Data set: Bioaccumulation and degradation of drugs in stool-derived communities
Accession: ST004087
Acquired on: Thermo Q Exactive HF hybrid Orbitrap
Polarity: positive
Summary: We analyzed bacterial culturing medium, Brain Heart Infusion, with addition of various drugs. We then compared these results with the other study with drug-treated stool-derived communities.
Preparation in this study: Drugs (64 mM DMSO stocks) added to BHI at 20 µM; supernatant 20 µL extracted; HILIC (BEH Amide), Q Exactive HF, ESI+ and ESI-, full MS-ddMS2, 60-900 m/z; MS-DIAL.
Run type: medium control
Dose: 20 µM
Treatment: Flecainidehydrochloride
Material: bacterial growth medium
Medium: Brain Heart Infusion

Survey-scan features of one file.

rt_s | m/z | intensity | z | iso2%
22 | 202.1228 | 6.4e5 | - | -
22 | 355.8765 | 5.9e5 | - | -
22 | 207.1242 | 4.6e5 | - | -
22 | 125.9724 | 4.4e5 | - | -
22 | 331.9169 | 3.6e5 | - | -
22 | 449.8141 | 3.6e5 | - | -
22 | 197.0009 | 3.4e5 | - | -
23 | 488.1939 | 1.3e6 | - | -
23 | 226.0122 | 1.2e6 | - | -
23 | 490.1917 | 6.6e5 | - | -
23 | 279.1593 | 5.7e5 | - | -
23 | 128.7974 | 3.6e5 | - | -
23 | 125.0904 | 3.4e5 | - | -
23 | 302.9166 | 3.4e5 | - | -
23 | 537.5354 | 3.2e5 | - | -
23 | 351.2354 | 2.9e6 | 1 | -
23 | 87.0445 | 2.2e6 | - | -
23 | 205.1436 | 1.8e6 | - | -
23 | 605.3918 | 1.2e6 | - | -
23 | 358.2014 | 1.1e6 | - | -
23 | 222.1700 | 9.0e5 | - | -
23 | 207.1380 | 6.1e5 | - | -
23 | 158.1540 | 5.2e5 | - | -
23 | 477.3652 | 5.0e5 | - | -
23 | 586.4322 | 4.7e5 | - | -
23 | 135.0805 | 4.1e5 | - | -
23 | 384.3474 | 3.9e5 | - | -
23 | 602.4268 | 3.5e5 | - | -
23 | 427.1453 | 2.8e6 | - | -
23 | 338.3419 | 1.9e6 | - | -
23 | 177.1121 | 8.4e5 | - | -
23 | 220.1697 | 7.8e5 | - | -
23 | 304.2023 | 4.9e5 | - | -
24 | 459.2407 | 4.6e6 | 1 | -
24 | 559.1656 | 2.6e6 | 1 | -
24 | 600.1921 | 2.5e6 | 1 | 30
24 | 130.0500 | 2.3e6 | - | -
24 | 359.3157 | 2.1e6 | - | -
24 | 592.3898 | 1.9e6 | - | -
24 | 213.1388 | 1.7e6 | - | -
24 | 454.2618 | 1.6e6 | - | -
24 | 248.1477 | 1.5e6 | - | -
24 | 500.2671 | 1.2e6 | - | -
24 | 213.9830 | 8.5e5 | - | -
24 | 165.1388 | 7.2e5 | - | -
24 | 239.1279 | 6.3e5 | - | -
24 | 181.0145 | 5.2e5 | - | -
24 | 393.2193 | 5.0e5 | - | -
24 | 421.2511 | 4.2e5 | - | -
24 | 163.0754 | 4.1e5 | - | -
24 | 557.1704 | 3.8e5 | - | -
24 | 598.1966 | 3.2e5 | - | -
24 | 331.2843 | 4.5e6 | 1 | -
24 | 172.9564 | 3.5e6 | - | -
24 | 531.1341 | 3.2e6 | 1 | 20
24 | 572.1607 | 2.7e6 | 1 | 36
24 | 234.1322 | 2.3e6 | 2 | -
24 | 426.2303 | 2.1e6 | - | -
24 | 472.2359 | 1.8e6 | - | -
24 | 250.1647 | 1.7e6 | - | -
24 | 135.0917 | 1.5e6 | - | -
24 | 217.1071 | 1.3e6 | - | -
24 | 174.9534 | 1.1e6 | - | -
24 | 178.1227 | 9.5e5 | - | -
24 | 147.1128 | 9.1e5 | - | -
24 | 313.2736 | 9.1e5 | - | -
24 | 151.1230 | 8.6e5 | - | -
24 | 175.1190 | 8.3e5 | - | -
24 | 376.3423 | 8.0e5 | - | -
24 | 188.0005 | 7.4e5 | - | -
24 | 199.9753 | 7.1e5 | - | -
24 | 341.9240 | 6.1e5 | - | -
24 | 369.2464 | 5.2e5 | - | -
24 | 131.9300 | 4.8e5 | - | -
25 | 327.2531 | 4.4e6 | - | -
25 | 222.1853 | 3.3e6 | - | -
25 | 355.2844 | 3.2e6 | - | -
25 | 395.2769 | 2.9e6 | - | -
25 | 373.2950 | 2.8e6 | - | -
25 | 348.3108 | 1.5e6 | - | -
25 | 64.0163 | 1.2e6 | - | -
25 | 311.1855 | 9.0e5 | - | -
25 | 150.0914 | 8.8e5 | - | -
25 | 262.0743 | 6.4e5 | - | -
25 | 73.0653 | 2.4e6 | - | -
25 | 146.0601 | 1.4e6 | - | -
25 | 229.1336 | 1.2e6 | - | -
25 | 228.1957 | 1.0e6 | - | -
25 | 164.1070 | 9.9e5 | - | -
25 | 194.1177 | 8.2e5 | - | -
25 | 236.1282 | 7.0e5 | - | -
25 | 306.2178 | 6.9e5 | - | -
25 | 186.1489 | 5.2e5 | - | -
25 | 91.0546 | 4.4e5 | - | -
25 | 222.1125 | 4.3e5 | - | -
25 | 224.0117 | 2.3e6 | - | -
25 | 138.0914 | 2.0e6 | - | -
25 | 170.1175 | 1.4e6 | - | -
25 | 130.1591 | 1.4e6 | - | -
25 | 184.1331 | 1.3e6 | - | -
25 | 112.0181 | 1.3e6 | - | -
25 | 166.1226 | 9.9e5 | - | -
25 | 218.1176 | 9.6e5 | - | -
25 | 267.1705 | 8.4e5 | - | -
25 | 129.9587 | 7.7e5 | - | -
25 | 223.1440 | 6.7e5 | - | -
25 | 240.1232 | 5.4e5 | - | -
25 | 246.1126 | 5.1e5 | - | -
25 | 148.0757 | 4.7e5 | - | -
25 | 182.9413 | 4.0e5 | - | -
25 | 80.0499 | 3.7e5 | - | -
25 | 220.0968 | 3.5e5 | - | -
26 | 200.9957 | 4.1e6 | - | -
26 | 104.0355 | 3.9e6 | - | -
26 | 116.1436 | 3.6e6 | - | -
26 | 227.1753 | 3.3e6 | - | -
26 | 207.1856 | 3.2e6 | - | -
26 | 213.1597 | 2.9e6 | - | -
26 | 181.1335 | 2.8e6 | - | -
26 | 104.0377 | 2.6e6 | - | -
26 | 179.1542 | 2.6e6 | - | -
26 | 118.0654 | 2.3e6 | - | -
26 | 359.8184 | 2.3e6 | - | -
26 | 110.5220 | 2.3e6 | - | -
26 | 398.1196 | 2.3e6 | - | -
26 | 393.1225 | 2.2e6 | - | -
26 | 368.1258 | 2.0e6 | - | -
26 | 430.2011 | 2.0e6 | - | -
26 | 95.0607 | 2.0e6 | - | -
26 | 135.1016 | 2.0e6 | - | -
26 | 354.1108 | 1.9e6 | - | -
26 | 227.1542 | 1.8e6 | - | -
26 | 120.0446 | 1.8e6 | - | -
26 | 356.2540 | 1.7e6 | - | -
26 | 433.8193 | 1.7e6 | - | -
26 | 241.1697 | 1.6e6 | - | -
26 | 285.8938 | 1.5e6 | - | -
26 | 261.1598 | 1.5e6 | - | -
26 | 453.3072 | 1.4e6 | - | -
26 | 195.1491 | 1.4e6 | - | -
26 | 417.5221 | 1.3e6 | - | -
26 | 140.0706 | 1.3e6 | - | -
26 | 311.0691 | 1.3e6 | - | -
26 | 412.7878 | 1.3e6 | - | -
26 | 246.8627 | 1.3e6 | - | -
26 | 405.8234 | 1.2e6 | - | -
26 | 122.0717 | 1.2e6 | - | -
26 | 274.2741 | 1.2e6 | - | -
26 | 136.0757 | 1.2e6 | - | -
26 | 102.0916 | 1.2e6 | - | -
26 | 463.0573 | 1.1e6 | - | -
26 | 342.1815 | 1.1e6 | - | -
26 | 169.9773 | 1.1e6 | - | -
26 | 193.1337 | 1.1e6 | - | -
26 | 196.1332 | 1.1e6 | - | -
26 | 332.9112 | 1.0e6 | - | -
26 | 465.0548 | 9.5e5 | - | -
26 | 120.0657 | 9.4e5 | - | -
26 | 241.0970 | 9.3e5 | - | -
26 | 183.1493 | 9.2e5 | - | -
26 | 418.2329 | 9.2e5 | - | -
26 | 219.1742 | 9.2e5 | - | -
26 | 247.1441 | 8.3e5 | - | -
26 | 219.1128 | 7.7e5 | - | -
26 | 122.0602 | 7.6e5 | - | -
26 | 148.0605 | 7.3e5 | - | -
26 | 291.8846 | 7.3e5 | - | -
26 | 185.9834 | 7.3e5 | - | -
26 | 324.0651 | 7.2e5 | - | -
26 | 89.0601 | 7.1e5 | - | -
26 | 407.8233 | 6.8e5 | - | -
26 | 307.8999 | 6.7e5 | - | -
26 | 103.1313 | 6.7e5 | - | -
26 | 190.0863 | 6.3e5 | - | -
26 | 303.9036 | 6.0e5 | - | -
26 | 449.8137 | 5.9e5 | - | -
26 | 215.1177 | 5.5e5 | - | -
26 | 191.1179 | 5.4e5 | - | -
26 | 163.0867 | 4.4e5 | - | -
26 | 257.1286 | 4.2e5 | - | -
26 | 271.2017 | 3.8e5 | - | -
26 | 180.1019 | 4.7e6 | 1 | -
26 | 386.0800 | 2.9e6 | 1 | -
26 | 326.9200 | 2.5e6 | - | -
26 | 231.1128 | 2.4e6 | 1 | -
26 | 179.1179 | 1.5e6 | - | -
26 | 207.1128 | 1.4e6 | - | -
26 | 65.0061 | 1.2e6 | - | -
26 | 209.1285 | 1.1e6 | - | -
26 | 301.2120 | 1.1e6 | - | -
26 | 170.0812 | 9.5e5 | - | -
26 | 230.1176 | 7.6e5 | - | -
26 | 201.1024 | 7.4e5 | - | -
26 | 252.1709 | 7.1e5 | - | -
26 | 327.9185 | 6.4e5 | - | -
26 | 181.9931 | 6.0e5 | - | -
26 | 61.2824 | 6.0e5 | - | -
26 | 102.0552 | 5.8e5 | - | -
26 | 208.0966 | 5.7e5 | - | -
26 | 177.1023 | 5.5e5 | - | -
